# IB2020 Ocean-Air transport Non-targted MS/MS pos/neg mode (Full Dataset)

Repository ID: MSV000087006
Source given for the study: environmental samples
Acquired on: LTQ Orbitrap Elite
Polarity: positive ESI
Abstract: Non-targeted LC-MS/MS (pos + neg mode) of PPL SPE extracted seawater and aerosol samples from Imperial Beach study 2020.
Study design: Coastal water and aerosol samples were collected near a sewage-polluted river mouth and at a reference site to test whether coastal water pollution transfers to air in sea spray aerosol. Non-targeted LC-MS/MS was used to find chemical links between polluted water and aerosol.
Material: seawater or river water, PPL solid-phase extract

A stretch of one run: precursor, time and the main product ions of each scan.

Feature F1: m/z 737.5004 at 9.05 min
  737.4986 <999>
  737.6611 <30>

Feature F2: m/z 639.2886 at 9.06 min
  89.0587 <49>
  133.0843 <45>
  184.0718 <33>
  295.2235 <29>
  296.2269 <35>
  305.1533 <44>
  321.2393 <23>
  325.1187 <38>
  339.2507 <147>
  340.2551 <234>
  357.2199 <53>
  377.1760 <141>
  439.1269 <29>
  457.1389 <84>
  557.3625 <999>
  559.3711 <72>
  579.2441 <37>
  598.3583 <66>
  598.8468 <47>
  601.3890 <253>
  603.3823 <55>
  620.8610 <34>

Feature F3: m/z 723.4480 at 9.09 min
  104.1061 <7>
  349.1804 <13>
  411.0960 <16>
  411.1730 <16>
  597.3575 <11>
  645.4144 <90>
  689.4410 <23>
  723.4459 <999>

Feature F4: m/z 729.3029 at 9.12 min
  303.1364 <22>
  305.1555 <46>
  401.2506 <54>
  601.3887 <999>

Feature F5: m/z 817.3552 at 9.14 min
  391.1904 <32>
  393.2086 <47>
  481.2522 <28>
  489.2936 <27>
  523.2671 <46>
  524.2736 <40>
  575.3361 <101>
  689.4399 <999>
  689.5955 <36>
  699.4087 <31>

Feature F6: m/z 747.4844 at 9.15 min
  435.2176 <100>
  436.2211 <46>
  437.2297 <22>
  438.2360 <7>
  621.3564 <45>
  622.3589 <8>
  747.4840 <999>

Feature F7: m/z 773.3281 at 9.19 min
  347.1640 <20>
  349.1824 <55>
  445.2740 <57>
  645.4136 <999>

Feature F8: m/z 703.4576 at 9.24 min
  391.1915 <178>
  392.1946 <36>
  393.2055 <14>
  577.3322 <5>
  703.4567 <999>

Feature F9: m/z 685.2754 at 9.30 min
  89.0592 <22>
  248.7312 <21>
  261.1292 <81>
  301.8887 <20>
  323.0876 <50>
  367.1096 <112>
  371.0285 <91>
  411.1369 <40>
  455.3283 <36>
  468.9130 <22>
  473.3405 <64>
  499.1834 <125>
  499.3549 <22>
  517.3714 <85>
  543.3832 <44>
  557.3622 <999>
  579.3228 <28>
  605.4176 <347>
  649.4121 <104>
  667.3701 <58>

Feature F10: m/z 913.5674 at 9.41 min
  326.3667 <6>
  913.5640 <999>

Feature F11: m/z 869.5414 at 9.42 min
  869.5378 <999>
  869.6804 <36>
  869.7473 <31>

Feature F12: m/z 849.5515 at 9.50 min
  113.1478 <7>
  149.1946 <5>
  326.3686 <6>
  335.9579 <5>
  350.9708 <5>
  385.3362 <6>
  849.5486 <999>

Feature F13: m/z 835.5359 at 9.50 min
  92.8947 <11>
  189.9708 <13>
  348.0779 <14>
  383.1512 <10>
  469.9897 <12>
  474.0771 <10>
  523.2666 <77>
  524.2684 <49>
  573.0767 <11>
  634.4727 <11>
  673.9825 <11>
  835.5327 <999>

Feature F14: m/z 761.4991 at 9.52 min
  761.4972 <999>
  761.6186 <29>
  761.6687 <34>

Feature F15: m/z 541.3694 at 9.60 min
  89.0589 <5>
  259.1134 <6>
  261.1290 <17>
  541.3737 <999>

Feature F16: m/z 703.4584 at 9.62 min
  391.1915 <77>
  392.1942 <32>
  393.2075 <15>
  703.4565 <999>

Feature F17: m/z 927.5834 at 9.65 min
  927.5804 <999>
  927.7462 <28>
  927.8111 <30>

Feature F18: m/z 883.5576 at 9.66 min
  883.5546 <999>
  883.7039 <42>
  883.7683 <39>

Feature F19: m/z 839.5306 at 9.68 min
  839.5287 <999>
  839.6630 <47>
  839.7284 <35>

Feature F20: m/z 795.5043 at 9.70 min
  795.5019 <999>
  795.6309 <32>
  795.6846 <33>

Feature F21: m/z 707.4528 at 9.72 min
  707.4503 <999>
  707.6036 <28>

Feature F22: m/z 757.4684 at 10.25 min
  162.9453 <5>
  184.0722 <21>
  219.1160 <5>
  227.1991 <14>
  255.2309 <9>
  308.2068 <5>
  317.9619 <5>
  318.8264 <5>
  375.0592 <5>
  443.3141 <9>
  451.8947 <6>
  542.4222 <5>
  732.8329 <5>
  757.4664 <999>

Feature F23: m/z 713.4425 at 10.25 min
  419.2234 <5>
  713.4405 <999>

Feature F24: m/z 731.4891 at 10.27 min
  138.9579 <8>
  200.9248 <5>
  232.0879 <6>
  314.9450 <5>
  329.7469 <5>
  371.7971 <8>
  435.2177 <8>
  529.7512 <5>
  557.2920 <8>
  731.4864 <999>

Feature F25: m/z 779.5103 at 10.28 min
  779.5083 <999>

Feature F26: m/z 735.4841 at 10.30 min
  735.4823 <999>

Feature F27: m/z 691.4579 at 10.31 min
  691.4561 <999>

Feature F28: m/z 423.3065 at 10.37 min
  247.1472 <7>
  326.0652 <7>
  380.9475 <5>
  407.9694 <5>
  423.3058 <999>

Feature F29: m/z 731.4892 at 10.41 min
  60.0631 <6>
  74.9019 <6>
  116.0730 <6>
  137.8460 <7>
  161.9658 <7>
  168.9721 <7>
  186.7907 <6>
  212.0120 <6>
  234.7441 <6>
  236.1472 <6>
  273.7825 <6>
  435.2185 <111>
  436.2226 <42>
  443.7139 <6>
  474.3713 <7>
  474.4607 <8>
  565.8836 <7>
  612.8729 <9>
  731.4876 <999>

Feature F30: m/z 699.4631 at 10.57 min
  698.4529 <25>
  699.4606 <999>
  699.5645 <36>
  699.6129 <33>

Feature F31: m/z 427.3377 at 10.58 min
  133.0851 <6>
  231.0616 <6>
  427.3414 <999>

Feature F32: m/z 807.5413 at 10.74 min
  807.5392 <999>
  807.6700 <31>
  807.7269 <31>

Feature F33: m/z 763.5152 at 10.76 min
  763.5135 <999>

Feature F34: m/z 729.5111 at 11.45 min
  64.0608 <7>
  74.0441 <7>
  91.9939 <7>
  104.1061 <7>
  108.8613 <7>
  118.9399 <7>
  133.0848 <8>
  143.8991 <7>
  182.0259 <7>
  210.1882 <7>
  225.0519 <9>
  251.0386 <9>
  401.8097 <8>
  467.4644 <12>
  604.7313 <8>
  729.5068 <999>

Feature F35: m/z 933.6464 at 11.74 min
  659.3599 <10>
  933.6432 <999>

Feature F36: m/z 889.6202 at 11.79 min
  889.6169 <999>
  889.8341 <29>

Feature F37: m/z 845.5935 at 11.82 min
  845.5914 <999>
  845.7925 <28>

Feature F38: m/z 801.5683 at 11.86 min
  801.5649 <999>

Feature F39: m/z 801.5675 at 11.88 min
  801.5645 <999>
  801.6919 <38>
  801.7487 <33>

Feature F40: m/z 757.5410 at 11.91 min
  557.3619 <5>
  757.5385 <999>

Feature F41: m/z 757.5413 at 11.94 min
  557.3558 <5>
  757.5386 <999>

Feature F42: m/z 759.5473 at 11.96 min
  68.0854 <38>
  69.0441 <73>
  81.0526 <48>
  92.0475 <42>
  100.0430 <42>
  105.0690 <37>
  127.1246 <41>
  143.9314 <40>
  188.9901 <44>
  215.7572 <38>
  218.0984 <39>
  256.9675 <39>
  283.2621 <73>
  284.2642 <59>
  371.1331 <39>
  400.4760 <37>
  426.4165 <42>
  438.5021 <63>
  491.6978 <60>
  527.8296 <40>
  533.4122 <54>
  544.1066 <37>
  557.3486 <44>
  564.1465 <47>
  759.5471 <999>

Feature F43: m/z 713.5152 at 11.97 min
  713.5125 <999>

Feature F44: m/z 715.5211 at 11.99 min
  714.5154 <405>
  715.5186 <999>

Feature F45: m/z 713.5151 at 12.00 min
  513.3356 <10>
  713.5121 <999>

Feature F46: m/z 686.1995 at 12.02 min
  91.0565 <372>
  114.0725 <105>
  149.0435 <103>
  167.0543 <282>
  169.0511 <70>
  221.0828 <97>
  223.0625 <58>
  225.0412 <283>
  226.0416 <83>
  227.0201 <63>
  227.0398 <100>
  239.0933 <491>
  240.0941 <137>
  241.0899 <174>
  268.9758 <58>
  285.0074 <122>
  299.0595 <222>
  300.0597 <96>
  301.0574 <138>
  343.0151 <59>
  355.0666 <238>
  356.0680 <179>
  357.0658 <318>
  359.0258 <866>
  360.0262 <472>
  361.0236 <999>
  420.9901 <94>
  431.0838 <126>

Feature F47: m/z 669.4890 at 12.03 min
  669.4873 <999>
  669.6293 <27>

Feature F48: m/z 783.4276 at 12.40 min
  270.9840 <107>
  273.1784 <93>
  288.9946 <22>
  329.0249 <50>
  555.2169 <999>
  556.2202 <217>
  783.4238 <456>

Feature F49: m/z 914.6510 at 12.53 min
  65.9755 <50>
  66.9831 <60>
  73.0146 <49>
  90.0667 <59>
  110.0561 <55>
  171.1379 <87>
  193.9845 <49>
  227.1996 <98>
  230.0239 <47>
  265.8120 <51>
  371.4491 <56>
  661.5244 <52>
  672.4276 <371>
  871.2638 <49>
  914.6454 <999>

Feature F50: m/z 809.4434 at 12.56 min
  230.9928 <25>
  270.9834 <171>
  273.1785 <68>
  288.9952 <25>
  299.1949 <72>
  329.0253 <91>
  555.2175 <999>
  556.2186 <48>
  581.2330 <583>
  582.2325 <25>
  809.4398 <705>

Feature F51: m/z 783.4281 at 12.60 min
  51.9379 <39>
  76.0763 <39>
  92.8819 <38>
  113.0669 <38>
  135.0427 <41>
  159.0487 <52>
  167.0265 <37>
  170.1963 <37>
  181.2203 <37>
  198.8049 <40>
  219.1201 <39>
  230.7531 <41>
  231.7475 <38>
  235.2715 <37>
  270.9861 <46>
  273.1781 <74>
  304.7982 <44>
  329.0253 <58>
  338.8670 <41>
  345.9460 <44>
  422.2202 <41>
  555.2168 <999>
  597.6801 <39>
  622.0021 <37>
  661.0836 <41>
  708.2839 <39>
  709.8025 <56>
  783.4266 <564>
